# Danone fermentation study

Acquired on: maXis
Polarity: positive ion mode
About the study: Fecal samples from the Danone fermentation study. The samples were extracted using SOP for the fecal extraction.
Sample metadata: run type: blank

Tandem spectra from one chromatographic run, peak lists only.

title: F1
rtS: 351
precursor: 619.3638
mz: [87.0466, 145.0845, 173.0037, 233.0733, 248.9758, 266.8820, 269.9879, 304.8076, 304.8586, 336.9496, 337.0981, 338.1103, 365.1383, 377.8273, 382.8347, 413.9727, 447.8979, 451.0522, 455.9933, 458.2786, 459.0195, 474.0051, 477.6907, 510.9110, 515.7041, 524.9523, 528.3615, 528.7150, 554.9765, 560.0321, 573.3574, 599.8993, 613.0886, 616.4409, 617.0382, 619.3680]
intensity: [5, 6, 7, 5, 7, 9, 4, 4, 5, 7, 10, 6, 8, 4, 4, 5, 7, 5, 8, 7, 8, 8, 5, 6, 6, 5, 11, 6, 7, 8, 7, 7, 5, 7, 9, 100]

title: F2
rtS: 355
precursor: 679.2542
mz: [284.2302, 337.1030, 338.1029, 365.1371, 366.1392, 578.7361]
intensity: [4, 59, 9, 100, 31, 3]

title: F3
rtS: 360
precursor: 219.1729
mz: [105.0329, 136.9267, 149.1293, 189.1313, 190.9666, 197.0129, 203.1436, 204.0508, 204.1471, 204.8262, 205.2402, 213.9769, 215.0228, 219.1764]
intensity: [29, 9, 9, 8, 7, 27, 6, 18, 9, 10, 6, 9, 14, 100]

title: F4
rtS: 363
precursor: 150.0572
mz: [95.0514, 104.9614, 105.0339, 106.0385, 109.0761, 126.9738]
intensity: [12, 10, 100, 12, 7, 10]

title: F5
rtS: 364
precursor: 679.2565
mz: [230.0895, 256.8922, 337.1048, 338.1069, 352.7941, 364.3179, 365.1358, 366.1440, 367.1318, 383.8941, 397.8799, 398.8747, 480.0970, 498.9066, 544.6556, 588.1010, 588.9695, 589.4681]
intensity: [3, 6, 65, 15, 3, 4, 100, 19, 4, 4, 4, 4, 5, 3, 3, 3, 3, 4]

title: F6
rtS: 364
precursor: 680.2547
mz: [149.0544, 267.1747, 337.0451, 337.1045, 338.1082, 344.8550, 365.1340, 366.0825, 366.1418, 367.1456, 609.5190, 613.9913, 630.8257, 677.4084, 677.4484]
intensity: [3, 4, 4, 46, 17, 3, 100, 3, 22, 6, 3, 3, 3, 5, 4]

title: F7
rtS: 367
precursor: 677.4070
mz: [337.1077, 338.1263, 364.2287, 365.1369, 366.1391, 367.1348, 483.4440, 628.6710, 631.4097, 677.4118]
intensity: [23, 4, 5, 100, 22, 3, 3, 3, 5, 19]

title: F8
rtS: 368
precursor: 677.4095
mz: [101.0621, 149.0589, 262.9162, 299.1461, 337.1042, 338.1115, 341.1947, 365.1348, 366.1396, 479.0653, 486.7996, 505.2284, 536.7348, 549.0331, 631.4072, 635.5757, 635.9010, 674.4537, 677.4111]
intensity: [3, 3, 4, 5, 76, 12, 3, 100, 31, 5, 5, 3, 4, 5, 7, 4, 4, 4, 48]

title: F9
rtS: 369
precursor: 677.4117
mz: [128.1046, 262.9209, 337.1052, 338.1065, 364.1115, 365.0941, 365.1366, 366.1393, 380.8151, 417.0795, 617.2823, 631.3929, 632.4189, 677.4075]
intensity: [4, 4, 39, 4, 4, 8, 100, 14, 3, 3, 3, 7, 3, 26]

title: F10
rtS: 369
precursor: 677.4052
mz: [238.1260, 337.1033, 338.1044, 339.1095, 348.8681, 365.0853, 365.1336, 366.1351, 455.4430, 524.3425, 587.3926, 631.3975]
intensity: [3, 69, 5, 8, 3, 6, 100, 17, 3, 3, 3, 6]

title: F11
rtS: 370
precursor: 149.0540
mz: [93.0670, 105.0328, 106.0381, 119.9930, 130.9600]
intensity: [14, 100, 12, 14, 13]

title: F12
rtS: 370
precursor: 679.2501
mz: [150.0645, 227.1101, 252.0593, 271.0328, 316.9724, 337.1040, 338.1040, 357.0238, 361.1915, 365.0822, 365.1366, 366.1346, 527.6896, 631.4021, 677.4131]
intensity: [4, 3, 3, 3, 3, 38, 15, 3, 3, 6, 100, 20, 5, 5, 17]

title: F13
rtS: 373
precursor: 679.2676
mz: [277.0834, 293.1627, 336.2086, 337.1063, 338.1081, 347.0163, 364.1117, 365.1358, 366.0837, 366.1367, 367.1436, 372.9290, 393.0480, 445.0059, 552.9011, 578.0685, 581.0037, 668.8177, 677.3954]
intensity: [4, 5, 3, 47, 15, 4, 3, 100, 5, 28, 7, 4, 3, 3, 3, 3, 4, 4, 11]

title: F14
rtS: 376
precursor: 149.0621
mz: [78.0409, 105.0325, 106.0299, 121.0276, 149.0601]
intensity: [3, 20, 3, 3, 100]

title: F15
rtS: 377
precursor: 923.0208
mz: [166.0272, 227.9308, 229.9134, 236.9619, 246.9198, 247.9335, 248.9100, 266.9223, 299.9301, 319.9364, 320.9182, 321.9276, 341.9401, 370.9750, 411.9393, 431.9413, 432.9380, 451.9473, 453.9512, 454.9370, 523.9583, 543.9566, 545.9448, 546.9557, 563.9674, 565.9631, 566.9610, 584.9639, 655.9739, 657.9756, 677.9791, 678.9715, 789.9906, 790.9860, 808.0049, 923.0125]
intensity: [3, 4, 3, 3, 3, 18, 3, 6, 4, 4, 4, 5, 5, 3, 4, 3, 3, 4, 4, 7, 3, 4, 6, 3, 5, 16, 5, 4, 3, 13, 27, 6, 50, 6, 3, 100]

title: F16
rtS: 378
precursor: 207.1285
mz: [105.0367, 124.0874, 148.0831, 149.0889, 164.9588, 165.1145, 166.0944, 182.1201, 204.0524]
intensity: [14, 17, 15, 17, 17, 100, 42, 13, 15]

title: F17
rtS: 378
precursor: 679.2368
mz: [337.1066, 338.1026, 365.1359, 366.0866, 366.1399, 367.1465, 399.2594, 404.8692, 485.9732, 677.3990]
intensity: [42, 8, 100, 4, 11, 9, 3, 4, 5, 7]

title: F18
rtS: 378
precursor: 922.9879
mz: [212.9615, 227.9299, 229.9166, 236.9538, 245.9355, 247.9360, 248.9998, 250.9123, 256.9645, 263.9457, 299.9274, 319.9110, 321.9234, 337.1067, 339.9350, 341.9430, 342.9194, 359.9528, 365.1389, 391.9320, 431.9393, 433.9456, 451.9499, 451.9895, 453.9549, 545.9531, 563.9609, 565.9612, 657.9722, 675.9844, 677.9161, 677.9772, 678.9772, 789.9894, 790.9861, 791.9959]
intensity: [5, 6, 10, 5, 8, 24, 5, 6, 5, 5, 10, 8, 26, 8, 7, 7, 5, 6, 5, 7, 11, 14, 7, 5, 12, 6, 10, 22, 6, 8, 8, 63, 10, 100, 14, 15]

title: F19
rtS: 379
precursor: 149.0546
mz: [105.0155, 105.0333]
intensity: [22, 100]

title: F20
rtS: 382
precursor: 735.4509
mz: [115.9556, 117.0920, 194.9344, 203.1242, 274.9062, 278.8771, 301.1381, 308.9271, 339.2653, 345.9596, 356.8715, 365.1405, 373.9869, 390.1070, 396.8833, 398.7826, 402.3806, 423.0007, 446.0796, 455.2216, 459.2659, 464.2948, 470.0649, 477.1239, 481.1123, 488.1411, 504.7445, 506.7325, 574.4890, 619.3727, 631.3269, 662.1931, 685.0532, 689.4490, 733.4963, 735.4475]
intensity: [6, 6, 9, 5, 5, 8, 5, 6, 6, 9, 5, 21, 9, 7, 5, 5, 6, 4, 6, 8, 10, 6, 6, 5, 5, 6, 4, 5, 10, 5, 6, 6, 6, 11, 17, 100]

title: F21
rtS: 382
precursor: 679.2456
mz: [204.9284, 325.9462, 337.1037, 338.1108, 339.1042, 363.7234, 365.1378, 366.0918, 366.1368, 677.4033]
intensity: [3, 4, 65, 6, 3, 4, 100, 4, 40, 4]

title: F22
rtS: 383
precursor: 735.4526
mz: [80.9479, 203.1204, 210.9077, 262.9088, 271.1448, 274.9041, 290.8677, 337.1027, 342.9104, 355.2877, 411.0478, 422.0887, 455.1601, 459.2376, 473.2798, 498.8117, 512.9570, 521.2672, 531.5577, 537.1361, 584.7296, 610.2785, 631.4127, 632.9389, 634.3919, 646.7971, 659.8403, 689.4189, 689.4576, 690.4397, 710.2208, 719.4634, 730.5138, 731.4853, 732.4844, 735.4492]
intensity: [4, 5, 4, 5, 5, 4, 5, 6, 4, 5, 7, 4, 4, 4, 5, 4, 4, 4, 4, 4, 5, 4, 16, 5, 6, 4, 5, 11, 15, 7, 4, 4, 5, 5, 9, 100]

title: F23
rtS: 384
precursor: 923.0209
mz: [185.9477, 229.9161, 232.9214, 245.9302, 247.9346, 248.9120, 250.9106, 265.9482, 268.9203, 291.9406, 292.2871, 319.9327, 321.9346, 341.9357, 342.9170, 383.9481, 401.9674, 409.9430, 433.9457, 451.9551, 453.9510, 543.9613, 545.9587, 546.9567, 565.9645, 566.9572, 568.6489, 657.9798, 658.9781, 677.9772, 678.9683, 769.9822, 789.9882, 790.9917, 808.0140, 923.0123]
intensity: [4, 4, 3, 5, 19, 4, 4, 3, 5, 4, 4, 9, 14, 4, 4, 3, 3, 3, 3, 5, 5, 3, 6, 3, 14, 3, 3, 6, 3, 32, 7, 3, 48, 9, 6, 100]

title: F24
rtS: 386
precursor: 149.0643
mz: [105.0330, 106.0400]
intensity: [100, 11]

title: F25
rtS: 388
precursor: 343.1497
mz: [81.0732, 105.0358, 163.0756, 164.0755, 165.0747, 301.1414, 316.2079, 321.0051, 326.8726, 341.2365, 341.2687]
intensity: [6, 26, 100, 13, 4, 4, 3, 4, 4, 4, 5]

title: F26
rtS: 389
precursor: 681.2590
mz: [267.1675, 337.1040, 338.1100, 365.1368, 366.1405, 367.1422, 398.8384]
intensity: [3, 46, 8, 100, 21, 7, 4]

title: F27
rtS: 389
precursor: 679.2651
mz: [149.0532, 163.0830, 252.0134, 308.8784, 337.1040, 338.1079, 365.1369, 366.1411, 367.1475, 401.0814, 443.8135, 677.4148]
intensity: [3, 4, 5, 3, 45, 7, 100, 21, 6, 3, 3, 4]

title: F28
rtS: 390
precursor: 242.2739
mz: [99.1206, 105.0357, 121.1011, 142.9457, 172.9397, 194.9515]
intensity: [26, 33, 28, 100, 18, 19]

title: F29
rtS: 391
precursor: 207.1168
mz: [105.0322, 124.0771, 125.0922, 148.0111, 148.0911, 149.0925, 165.0785, 165.1170, 166.0991, 167.1025, 194.9156]
intensity: [28, 16, 20, 11, 42, 14, 20, 100, 19, 12, 12]

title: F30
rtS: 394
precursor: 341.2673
mz: [95.0846, 96.0917, 105.0352, 113.0932, 124.9338, 140.1679, 142.9353, 163.0754, 163.1187, 201.9317, 300.8888, 336.3993, 338.1126, 339.1123, 339.6637, 341.2675]
intensity: [3, 6, 31, 3, 4, 4, 4, 100, 3, 4, 3, 4, 5, 33, 4, 52]
